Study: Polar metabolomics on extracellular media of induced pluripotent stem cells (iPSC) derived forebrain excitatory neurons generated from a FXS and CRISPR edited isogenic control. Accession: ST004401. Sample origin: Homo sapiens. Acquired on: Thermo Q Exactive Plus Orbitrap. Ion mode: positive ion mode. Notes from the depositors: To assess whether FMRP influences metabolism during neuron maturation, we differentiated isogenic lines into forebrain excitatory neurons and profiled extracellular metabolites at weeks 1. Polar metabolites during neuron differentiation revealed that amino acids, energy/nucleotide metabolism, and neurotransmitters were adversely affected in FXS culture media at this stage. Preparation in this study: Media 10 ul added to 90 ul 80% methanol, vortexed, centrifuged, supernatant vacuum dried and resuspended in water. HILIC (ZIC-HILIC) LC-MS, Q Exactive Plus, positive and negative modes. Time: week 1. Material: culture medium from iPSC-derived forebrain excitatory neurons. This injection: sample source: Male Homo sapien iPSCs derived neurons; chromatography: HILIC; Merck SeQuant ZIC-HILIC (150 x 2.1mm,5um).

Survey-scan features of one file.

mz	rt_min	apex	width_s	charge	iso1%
276.196	6.23	1.0e6	40	1	18
95.061	6.23	7.9e5	20	-	-
73.077	6.23	5.5e5	26	-	-
125.071	6.23	5.0e5	42	-	-
107.061	6.35	5.9e5	46	-	-
115.087	6.35	5.6e5	25	-	-
72.081	6.38	4.5e6	4	1	11
136.062	6.38	1.6e6	16	-	-
176.092	6.38	4.9e5	17	-	-
74.097	6.40	4.6e6	32	1	5
206.104	6.40	9.2e5	25	1	12
112.087	6.40	5.5e5	42	-	-
144.066	6.42	5.4e5	13	-	-
171.113	6.45	3.4e6	59	-	-
213.098	6.45	1.5e6	52	-	-
214.091	6.45	9.4e5	52	-	-
73.077	6.45	4.8e5	23	-	-
118.086	6.47	1.4e8	6	-	-
72.081	6.47	5.1e7	4	-	-
194.085	6.47	8.0e5	47	1	10
128.071	6.52	2.6e6	7	-	-
88.076	6.52	2.1e6	36	-	-
168.069	6.52	1.6e6	52	-	-
162.050	6.52	5.4e5	17	-	-
118.082	6.54	1.5e6	9	-	-
118.080	6.54	6.1e5	9	-	-
118.100	6.54	5.2e5	11	-	-
72.081	6.57	1.3e8	7	1	0
73.085	6.57	6.2e6	9	1	3
123.103	6.57	6.8e5	14	-	-
118.086	6.59	2.4e8	11	1	6
70.066	6.59	1.1e6	9	-	-
80.050	6.59	6.9e5	30	-	-
291.085	6.59	4.9e5	9	-	-
174.076	6.62	9.1e6	16	1	8
128.071	6.62	3.0e6	10	1	7
119.084	6.62	9.1e5	14	-	-
159.113	6.62	8.9e5	17	-	-
129.102	6.62	8.8e5	20	-	-
72.084	6.62	5.2e5	7	-	-
73.085	6.64	6.5e6	7	1	3
118.083	6.64	1.5e6	13	1	7
72.079	6.64	8.9e5	6	-	-
72.084	6.66	7.1e5	10	-	-
70.066	6.69	2.5e7	6	-	-
113.108	6.69	9.5e5	27	-	-
117.068	6.69	9.3e5	4	-	-
74.097	6.71	3.2e6	21	-	-
308.134	6.71	1.1e6	14	1	15
116.082	6.73	1.0e6	10	-	-
342.118	6.73	5.9e5	16	-	-
116.112	6.76	7.9e5	21	-	-
445.165	6.76	4.9e5	41	-	-
116.078	6.81	1.5e6	17	-	-
71.063	6.81	5.9e5	19	-	-
70.066	6.83	6.4e7	9	1	8
116.066	6.83	7.6e6	9	-	-
116.075	6.83	6.7e6	19	1	4
116.065	6.83	2.9e6	9	-	-
157.097	6.83	1.8e6	20	1	10
384.144	6.83	1.4e6	14	-	-
98.060	6.83	5.9e5	20	-	-
234.077	6.85	4.8e6	70	1	8
368.166	6.85	3.2e6	14	1	30
160.034	6.85	1.6e6	16	-	-
138.053	6.85	1.4e6	17	-	-
310.107	6.85	1.3e6	13	1	18
192.576	6.85	1.0e6	11	2	27
155.557	6.85	5.2e5	6	-	-
269.080	6.85	5.0e5	11	-	-
116.071	6.88	9.2e8	20	1	0
117.074	6.88	5.5e7	20	1	8
90.092	6.88	1.3e6	39	-	-
283.132	6.88	9.2e5	14	-	-
70.066	6.90	7.1e7	9	1	6
121.087	6.90	2.1e6	19	-	-
198.089	6.90	6.7e5	16	-	-
118.086	6.92	1.9e7	7	-	-
116.083	6.92	2.4e6	11	-	-
116.059	6.92	1.9e6	10	-	-
250.051	6.92	1.8e6	69	-	-
140.068	6.92	1.5e6	24	-	-
355.146	6.92	5.5e5	16	-	-
91.055	6.92	5.4e5	17	-	-
116.067	6.95	5.5e6	9	-	-
136.076	6.95	3.1e6	16	1	10
256.069	6.95	8.8e5	16	-	-
156.042	6.95	8.2e5	26	-	-
119.049	6.95	7.8e5	14	-	-
262.077	6.97	1.0e6	19	-	-
182.081	6.99	8.6e6	16	1	9
116.076	6.99	3.9e6	19	-	-
165.055	6.99	2.6e6	16	1	15
86.097	6.99	1.9e6	6	1	8
123.044	6.99	1.4e6	14	-	-
116.085	6.99	7.6e5	21	-	-
147.044	6.99	7.4e5	14	-	-
451.183	6.99	5.2e5	14	-	-
218.113	7.02	1.6e7	16	1	9
240.095	7.02	1.4e7	14	1	9
130.050	7.02	7.6e5	16	-	-
457.201	7.02	5.6e5	11	1	27
201.087	7.04	1.2e6	17	-	-
147.076	7.04	7.6e5	16	-	-
117.068	7.07	9.3e5	11	-	-
118.086	7.11	1.9e7	211	-	-
74.097	7.11	3.8e6	13	1	7
122.081	7.14	5.1e6	13	1	4
104.071	7.14	1.1e6	10	-	-
88.076	7.19	2.6e6	9	-	-
86.097	7.19	2.0e6	33	-	-
162.112	7.23	1.1e8	13	1	7
70.066	7.23	2.4e6	7	-	-
104.071	7.26	1.0e6	7	-	-
128.954	7.26	5.4e5	13	-	-
74.097	7.28	4.5e6	12	-	-
132.102	7.28	2.6e6	91	-	-
72.081	7.28	2.0e6	19	-	-
122.081	7.28	1.7e6	10	-	-
123.041	7.31	1.0e6	27	-	-
166.053	7.31	8.1e5	12	-	-
139.018	7.31	5.5e5	23	-	-
115.087	7.38	4.7e5	69	-	-
74.097	7.40	4.6e6	12	-	-
88.076	7.40	3.0e6	22	-	-
163.116	7.40	2.5e6	9	-	-
90.092	7.40	9.4e5	55	-	-
104.071	7.45	7.9e5	19	-	-
297.111	7.48	6.2e5	13	1	14
136.062	7.50	1.4e6	33	-	-
168.077	7.52	1.4e7	10	1	8
380.166	7.52	9.4e5	13	1	15
294.118	7.55	8.4e6	12	1	12
276.108	7.55	5.3e5	10	1	14
74.097	7.62	4.5e6	14	-	-
189.123	7.62	5.8e5	23	-	-
282.118	7.67	1.1e7	10	1	11
174.076	7.67	1.4e6	29	1	8
264.108	7.67	9.1e5	13	1	13
239.139	7.67	5.5e5	38	-	-
117.074	7.67	5.2e5	19	-	-
162.076	7.67	4.7e5	10	-	-
252.108	7.69	7.4e5	10	1	13
205.068	7.72	2.0e6	12	1	8
74.061	7.74	3.3e6	6	-	-
72.081	7.74	1.5e6	6	-	-
121.069	7.74	6.1e5	6	-	-
74.061	7.79	1.2e7	4	-	-
102.055	7.79	8.8e6	6	-	-
304.100	7.79	2.3e6	13	1	11
104.071	7.81	1.0e6	42	-	-
106.087	7.81	7.5e5	9	-	-
86.097	7.84	1.8e6	16	-	-
72.081	7.84	1.6e6	36	-	-
74.061	7.86	2.3e7	4	1	4
74.097	7.86	4.7e6	20	-	-
88.076	7.86	2.8e6	23	-	-
131.118	7.86	9.5e5	6	-	-
164.029	7.86	8.2e5	26	1	6
146.081	7.86	6.8e5	22	-	-
212.095	7.89	2.8e7	40	1	7
74.061	7.89	2.1e7	6	1	4
121.069	7.89	4.3e6	14	1	15
120.066	7.91	9.4e7	14	1	0
102.055	7.91	2.4e7	13	1	5
97.076	7.91	5.1e5	14	-	-
297.111	7.93	1.0e6	13	1	11
203.053	7.93	8.4e5	26	1	9
106.087	7.96	1.7e6	9	1	5
140.068	7.96	8.2e5	27	1	8
74.061	7.98	1.9e7	7	-	-
239.106	7.98	6.4e6	6	1	7
162.112	7.98	5.9e6	6	1	7
88.076	7.98	3.1e6	10	-	-
171.149	7.98	3.1e6	125	-	-
261.088	7.98	2.4e6	6	1	10
86.097	7.98	1.9e6	14	-	-
132.077	7.98	1.6e6	6	-	-
117.074	7.98	1.6e6	4	1	9
120.081	7.98	1.5e6	6	1	7
130.159	7.98	1.4e6	55	-	-
470.143	7.98	9.7e5	9	-	-
194.085	7.98	9.4e5	27	-	-
155.154	7.98	7.0e5	9	-	-
83.061	7.98	6.5e5	12	-	-
218.113	7.98	5.5e5	10	-	-
234.077	8.03	1.4e7	29	1	7
90.055	8.03	3.6e6	6	-	-
250.051	8.03	2.0e6	36	-	-
132.066	8.05	3.4e7	14	1	5
86.061	8.05	3.7e6	14	1	5
258.110	8.05	1.2e6	13	1	12
318.129	8.05	7.8e5	27	-	-
114.055	8.08	7.7e5	14	-	-
280.092	8.08	6.6e5	12	1	8
132.077	8.10	3.4e6	12	1	5
90.055	8.13	6.6e6	14	1	3
88.076	8.13	2.8e6	16	-	-
133.069	8.13	1.4e6	6	-	-
104.107	8.13	9.0e5	32	1	6
74.097	8.15	4.6e6	7	-	-
86.097	8.15	1.3e6	6	-	-
309.129	8.15	7.2e5	14	1	13
178.059	8.17	6.6e6	20	1	7
84.045	8.20	3.8e6	6	-	-
131.053	8.20	9.4e5	4	-	-
111.056	8.22	2.1e6	12	-	-
93.045	8.22	5.8e5	30	1	7
90.092	8.25	6.8e5	7	-	-
126.055	8.25	6.0e5	38	-	-
169.058	8.27	4.6e6	13	1	6
86.097	8.27	1.5e6	49	-	-
101.071	8.27	1.3e6	7	-	-
151.048	8.27	9.4e5	13	1	8
152.032	8.27	5.7e5	13	-	-
130.050	8.32	5.1e7	16	1	0
84.045	8.32	1.2e7	14	1	5
131.053	8.32	2.8e6	14	1	2
171.076	8.32	1.3e6	16	1	9
159.149	8.32	1.2e6	19	1	9
147.076	8.34	5.5e7	14	1	6
111.056	8.34	2.7e6	25	-	-
131.118	8.34	1.7e6	52	1	7
101.071	8.34	1.3e6	9	-	-
191.040	8.34	7.1e5	17	-	-
133.061	8.37	8.4e5	7	-	-
72.081	8.41	9.4e5	6	-	-
113.108	8.41	6.0e5	12	-	-
268.103	8.41	5.7e5	16	1	14
133.061	8.46	9.1e5	10	1	5
365.105	8.49	4.8e6	16	1	13
576.193	8.49	1.3e6	23	-	-
72.081	8.49	1.1e6	25	-	-
129.066	8.54	6.6e5	29	-	-
104.071	8.54	5.8e5	7	-	-
123.041	8.58	1.0e6	35	-	-
95.061	8.58	1.0e6	12	-	-
90.092	8.58	8.3e5	109	1	7
74.097	8.61	5.1e6	16	-	-
113.108	8.61	7.1e5	10	-	-
106.050	8.68	5.0e6	7	-	-
150.014	8.70	7.0e5	19	-	-
93.045	8.70	6.3e5	33	-	-
156.077	8.73	6.2e7	58	1	7
110.072	8.73	1.9e7	58	1	6
116.071	8.73	2.3e6	10	-	-
95.061	8.73	1.2e6	39	-	-
157.074	8.73	7.3e5	54	-	-
112.087	8.73	7.2e5	53	-	-
445.165	8.73	6.0e5	19	1	16
130.050	8.75	8.6e5	16	-	-
106.050	8.78	5.5e6	10	1	4
83.061	8.78	1.6e6	56	1	5
88.040	8.78	6.7e5	12	-	-
162.097	8.80	7.1e5	59	-	-
111.075	8.82	9.3e5	9	-	-
130.159	8.82	9.3e5	13	-	-
116.071	8.90	2.5e6	35	-	-
74.097	8.99	5.7e6	32	1	5
184.073	8.99	6.6e5	19	1	5
88.076	9.02	3.0e6	46	-	-
111.056	9.02	1.7e6	44	-	-
104.071	9.04	5.1e5	10	-	-
139.123	9.12	4.6e5	67	-	-
132.102	9.14	2.0e6	84	-	-
86.097	9.14	1.3e6	35	-	-
130.159	9.14	9.0e5	28	-	-
113.108	9.14	8.2e5	17	-	-
88.076	9.16	2.9e6	7	-	-
72.081	9.16	9.5e5	23	-	-
139.018	9.19	6.5e5	86	1	7
74.097	9.41	6.1e6	10	-	-
241.031	9.43	6.9e5	13	-	-
113.108	9.46	8.0e5	9	-	-
139.123	9.46	4.8e5	12	-	-
119.090	9.48	6.8e5	9	-	-
116.071	9.50	1.6e6	6	-	-
139.018	9.50	4.7e5	12	-	-
113.108	9.53	8.6e5	10	-	-
130.159	9.55	9.5e5	31	-	-
214.082	9.55	9.4e5	19	1	9
309.165	9.58	7.9e5	13	1	13
119.090	9.58	7.3e5	59	-	-
111.056	9.60	2.6e6	32	-	-
116.071	9.62	1.8e6	19	-	-
86.097	9.62	1.2e6	17	-	-
239.014	9.62	1.0e6	33	1	8
88.076	9.70	3.3e6	36	-	-
139.123	9.70	6.1e5	23	-	-
104.071	9.70	5.9e5	19	1	5
104.107	9.77	5.2e6	6	-	-
72.081	9.84	9.2e5	32	-	-
74.097	9.92	7.3e6	42	-	-
131.118	9.92	9.0e5	103	-	-
116.071	9.96	1.4e6	9	-	-
72.081	9.99	8.8e5	17	-	-
104.103	9.99	5.5e5	16	-	-
105.111	10.04	5.7e6	6	1	2
123.041	10.04	1.4e6	73	1	14
139.018	10.04	7.5e5	29	-	-
104.104	10.06	6.3e5	12	-	-
128.954	10.06	5.8e5	16	-	-
116.071	10.08	1.3e6	10	-	-
105.104	10.08	5.3e5	19	1	6
104.107	10.11	1.1e8	20	1	6
144.048	10.11	1.0e6	9	-	-
337.171	10.13	2.3e6	14	1	13
110.072	10.16	2.7e6	9	-	-
123.040	10.16	1.4e6	10	-	-
130.159	10.16	9.1e5	19	-	-
116.071	10.20	1.3e6	6	-	-
72.081	10.20	8.5e5	17	-	-
139.123	10.23	6.5e5	25	-	-
140.082	10.28	5.6e5	9	-	-
74.097	10.30	7.2e6	9	1	6
116.071	10.30	1.2e6	10	-	-
139.018	10.33	8.0e5	22	-	-
128.954	10.33	6.3e5	41	-	-
265.112	10.35	1.3e7	31	1	12
122.071	10.35	5.0e6	31	1	7
144.048	10.35	2.2e6	29	1	8
139.123	10.37	7.0e5	13	-	-
74.097	10.40	7.3e6	12	1	5
123.041	10.40	1.4e6	17	-	-
90.092	10.40	7.2e5	71	-	-
105.111	10.47	9.5e5	13	-	-
88.076	10.52	3.0e6	23	-	-
130.159	10.52	9.6e5	22	-	-
74.097	10.54	7.3e6	9	-	-
140.082	10.54	9.8e5	22	1	7
123.041	10.59	1.5e6	19	1	14
116.071	10.62	1.1e6	6	-	-
130.159	10.67	9.2e5	13	-	-
116.071	10.69	1.2e6	13	-	-
111.092	10.69	5.7e5	119	-	-
72.081	10.76	7.7e5	7	-	-
119.090	10.76	5.3e5	12	-	-
74.097	10.79	7.7e6	7	-	-
86.097	10.84	1.0e6	53	-	-
88.076	10.91	3.0e6	15	-	-
116.071	10.96	1.2e6	7	-	-
130.159	11.01	9.3e5	7	-	-
116.071	11.03	1.1e6	31	-	-
104.107	11.05	4.0e6	23	-	-
123.055	11.13	5.4e5	140	-	-
130.159	11.15	9.6e5	7	-	-
74.097	11.20	8.7e6	20	-	-
88.076	11.32	3.1e6	29	-	-
72.081	11.32	8.2e5	35	-	-
74.097	11.35	8.8e6	9	1	5
130.159	11.35	9.6e5	13	-	-
123.040	11.37	1.4e6	23	-	-
130.159	11.44	1.0e6	7	-	-
74.097	11.49	8.9e6	13	-	-
116.071	11.64	1.5e6	10	-	-
130.159	11.64	1.0e6	15	-	-
88.076	11.66	3.2e6	20	-	-
139.018	11.69	7.5e5	122	-	-
104.107	11.73	1.5e6	17	-	-
128.954	11.73	5.8e5	79	-	-
74.097	11.90	1.0e7	23	1	4
72.081	11.93	8.1e5	26	-	-
116.071	11.95	1.2e6	19	-	-
74.097	12.00	1.1e7	12	1	5
86.097	12.00	9.4e5	19	-	-
111.092	12.00	6.6e5	70	-	-
104.107	12.03	1.4e6	9	-	-
139.123	12.03	9.1e5	128	-	-
90.092	12.03	7.0e5	58	-	-
130.159	12.05	1.0e6	23	-	-
74.097	12.12	9.6e6	6	-	-
123.040	12.12	1.4e6	23	-	-
130.159	12.22	1.0e6	6	-	-
104.107	12.29	1.2e6	17	-	-
74.097	12.32	1.1e7	17	-	-
123.041	12.34	1.3e6	7	1	14
130.159	12.34	1.1e6	20	-	-
72.081	12.34	8.1e5	6	-	-
88.076	12.36	3.3e6	15	-	-
88.076	12.44	3.3e6	14	-	-
113.108	12.51	1.1e6	121	-	-
251.160	12.53	8.3e6	20	1	11
72.081	12.53	8.5e5	20	-	-
233.149	12.53	8.1e5	20	1	16
84.081	12.56	3.4e6	7	-	-
131.118	12.56	6.1e5	135	-	-
86.097	12.58	8.2e5	26	-	-
462.248	12.58	7.7e5	17	1	21
90.092	12.58	7.5e5	71	-	-
74.097	12.61	1.1e7	17	-	-
116.071	12.61	1.2e6	52	-	-
147.113	12.65	1.4e7	17	1	8
131.090	12.65	7.2e5	17	1	5
191.077	12.65	7.2e5	22	1	9
191.103	12.65	5.9e5	20	1	9
130.086	12.68	1.0e7	19	1	0
129.102	12.68	6.7e5	22	-	-
358.200	12.70	1.1e6	19	1	15
84.081	12.73	4.5e6	10	1	6
130.159	12.73	1.1e6	23	-	-
